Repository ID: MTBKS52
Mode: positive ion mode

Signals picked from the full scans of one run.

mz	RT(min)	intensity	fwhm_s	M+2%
415.198	11.97	1.1e1	4	-
128.956	11.97	2.7e1	29	-
145.952	11.97	1.7e1	3	-
142.991	11.97	1.1e1	4	-
101.017	11.97	9.1e0	6	-
158.965	11.99	4.7e1	7	-
139.990	11.99	4.3e1	14	-
507.248	11.99	1.1e1	2	-
184.985	12.00	4.2e1	7	-
113.019	12.01	2.0e1	6	-
165.986	12.02	1.1e1	4	-
137.965	12.02	1.2e1	11	-
158.004	12.03	2.6e1	4	-
100.016	12.03	1.1e1	2	-
445.296	12.04	2.6e1	5	-
111.986	12.04	1.3e1	5	-
468.359	12.04	9.4e0	5	-
113.969	12.05	3.8e1	13	-
141.961	12.05	3.1e1	4	-
241.885	12.05	1.5e1	5	-
401.271	12.07	4.2e1	4	-
396.332	12.07	1.3e1	3	-
379.295	12.07	1.2e1	4	-
357.250	12.08	3.9e1	5	-
145.952	12.08	1.8e1	4	-
433.217	12.08	1.6e1	5	-
140.961	12.08	1.2e1	7	-
165.990	12.09	1.5e1	5	-
137.970	12.09	1.0e1	4	-
679.359	12.11	2.6e1	6	-
839.423	12.11	2.3e1	8	-
143.966	12.13	2.6e1	3	-
141.002	12.13	2.0e1	3	-
100.019	12.13	1.0e1	4	-
455.276	12.15	6.7e1	6	-
158.964	12.15	4.9e1	25	-
101.071	12.15	1.0e1	5	-
262.135	12.16	2.5e1	5	-
619.244	12.18	1.7e1	5	-
651.186	12.18	9.1e0	6	-
597.267	12.19	4.3e1	3	-
580.262	12.19	3.7e1	7	-
337.260	12.19	1.7e1	4	-
276.625	12.19	1.0e1	4	-
223.984	12.21	1.5e1	7	-
137.969	12.23	1.1e1	4	-
182.963	12.24	2.0e1	3	-
335.245	12.24	1.7e1	6	-
158.002	12.24	2.2e1	11	-
165.982	12.24	1.5e1	5	-
241.876	12.24	1.1e1	4	-
679.376	12.26	1.3e1	5	-
433.209	12.27	2.1e1	6	-
839.439	12.29	3.5e1	8	-
110.022	12.30	2.8e1	17	-
186.968	12.31	3.6e1	6	-
142.993	12.32	1.7e1	2	-
130.015	12.32	1.3e1	11	-
140.958	12.34	1.4e1	2	-
100.017	12.34	1.2e1	14	-
117.966	12.34	1.2e1	11	-
433.219	12.35	1.7e1	6	-
243.881	12.36	1.6e1	4	-
182.965	12.37	3.2e1	7	-
140.996	12.37	2.5e1	4	-
158.006	12.37	2.1e1	7	-
178.989	12.39	1.2e1	4	-
113.970	12.40	3.7e1	49	-
143.965	12.41	3.8e1	4	-
186.963	12.41	2.8e1	10	-
142.991	12.42	1.3e1	5	-
223.983	12.44	1.8e1	5	-
241.877	12.44	1.6e1	10	-
156.994	12.44	1.1e1	3	-
143.960	12.46	3.7e1	4	-
112.521	12.46	2.5e1	24	-
101.076	12.46	1.1e1	6	-
154.963	12.46	1.1e1	5	-
856.477	12.47	9.1e0	5	-
480.280	12.48	5.5e1	5	-
184.985	12.49	4.4e1	34	-
110.024	12.51	3.1e1	20	-
137.968	12.52	1.0e1	6	-
142.984	12.53	1.3e1	4	-
145.957	12.53	1.3e1	3	-
143.959	12.56	3.6e1	4	-
158.000	12.56	1.8e1	8	-
130.011	12.56	1.2e1	8	-
149.023	12.57	4.3e1	5	-
301.131	12.57	2.8e1	5	-
182.964	12.59	2.6e1	3	-
128.958	12.59	1.2e1	6	-
149.027	12.60	6.0e1	6	-
113.020	12.62	2.5e1	32	-
241.882	12.62	1.4e1	4	-
158.006	12.62	2.3e1	4	-
128.954	12.62	1.8e1	7	-
895.356	12.62	1.0e1	6	-
112.524	12.63	1.9e1	4	-
840.412	12.63	1.7e1	4	-
141.987	12.65	2.9e1	5	-
140.997	12.66	2.2e1	10	-
145.951	12.66	1.6e1	4	-
158.003	12.68	1.9e1	9	-
125.967	12.68	9.1e0	9	-
115.971	12.69	3.1e1	24	-
101.513	12.71	1.0e1	8	-
141.969	12.72	4.4e1	6	-
112.520	12.72	2.4e1	21	-
130.968	12.72	1.0e1	5	-
186.975	12.73	2.5e1	5	-
101.075	12.73	1.5e1	7	-
165.988	12.73	1.4e1	5	-
100.017	12.73	1.3e1	11	-
140.999	12.74	3.4e1	11	-
182.967	12.75	2.9e1	4	-
137.971	12.76	1.3e1	6	-
284.896	12.76	1.0e1	6	-
839.432	12.78	2.4e1	12	-
241.880	12.79	1.6e1	4	-
143.964	12.79	4.5e1	12	-
141.961	12.79	4.3e1	2	-
145.958	12.80	2.0e1	7	-
144.985	12.80	1.1e1	4	-
110.022	12.81	2.7e1	7	-
182.960	12.81	2.7e1	3	-
137.965	12.82	1.1e1	4	-
158.969	12.83	3.5e1	6	-
243.886	12.83	1.9e1	5	-
223.985	12.84	1.9e1	9	-
489.235	12.84	2.3e1	5	-
313.896	12.84	1.1e1	6	-
563.168	12.87	9.1e0	5	-
115.973	12.89	2.3e1	5	-
101.015	12.89	1.0e1	5	-
531.230	12.91	3.0e1	5	-
509.261	12.92	3.9e1	6	-
117.964	12.92	1.4e1	16	-
138.977	12.93	1.1e1	5	-
338.266	12.94	3.7e1	6	-
158.007	12.94	1.6e1	8	-
256.908	12.94	1.4e1	3	-
125.975	12.94	1.1e1	4	-
531.241	12.95	2.8e1	4	-
473.237	12.95	1.2e1	5	-
245.874	12.95	9.1e0	3	-
186.975	12.96	3.2e1	3	-
112.522	12.98	3.1e1	23	-
113.022	12.98	2.7e1	4	-
223.982	12.99	1.9e1	9	-
145.963	12.99	1.3e1	3	-
182.962	13.01	2.8e1	9	-
839.419	13.01	2.4e1	6	-
466.691	13.01	1.7e1	4	-
144.989	13.01	1.2e1	4	-
304.189	13.01	9.1e0	3	-
895.421	13.01	6.6e1	6	-
711.417	13.01	5.5e1	5	-
465.195	13.01	4.5e1	9	-
549.382	13.01	4.4e1	7	-
890.487	13.01	3.3e1	4	-
159.970	13.01	1.1e1	5	-
144.982	13.01	1.0e1	4	-
895.438	13.02	6.4e1	5	-
873.447	13.02	4.8e1	5	-
588.313	13.03	3.0e1	4	-
874.465	13.03	2.5e1	5	-
140.998	13.04	3.5e1	11	-
101.076	13.04	1.5e1	7	-
142.997	13.05	1.4e1	6	-
100.015	13.05	1.4e1	16	-
110.022	13.06	2.7e1	23	-
145.959	13.06	2.6e1	5	-
178.988	13.06	9.1e0	12	-
143.965	13.07	4.1e1	6	-
165.990	13.07	1.8e1	3	-
158.966	13.08	3.1e1	11	-
545.349	13.08	1.6e1	5	-
111.979	13.08	1.0e1	4	-
140.964	13.09	1.2e1	4	-
125.971	13.10	1.1e1	15	-
895.409	13.11	3.7e1	7	-
532.377	13.11	2.3e1	5	-
896.426	13.12	2.8e1	5	-
873.456	13.12	2.4e1	5	-
241.882	13.12	1.9e1	4	-
144.985	13.12	1.4e1	6	-
128.952	13.12	1.3e1	3	-
143.961	13.12	3.8e1	14	-
182.969	13.12	3.2e1	8	-
634.397	13.12	1.0e1	6	-
546.338	13.15	1.0e1	5	-
141.953	13.16	2.1e1	4	-
244.894	13.16	9.5e0	2	-
117.966	13.17	1.0e1	5	-
115.970	13.18	2.9e1	14	-
101.013	13.18	1.0e1	5	-
101.078	13.19	1.8e1	6	-
149.025	13.19	1.0e1	5	-
141.002	13.20	3.2e1	7	-
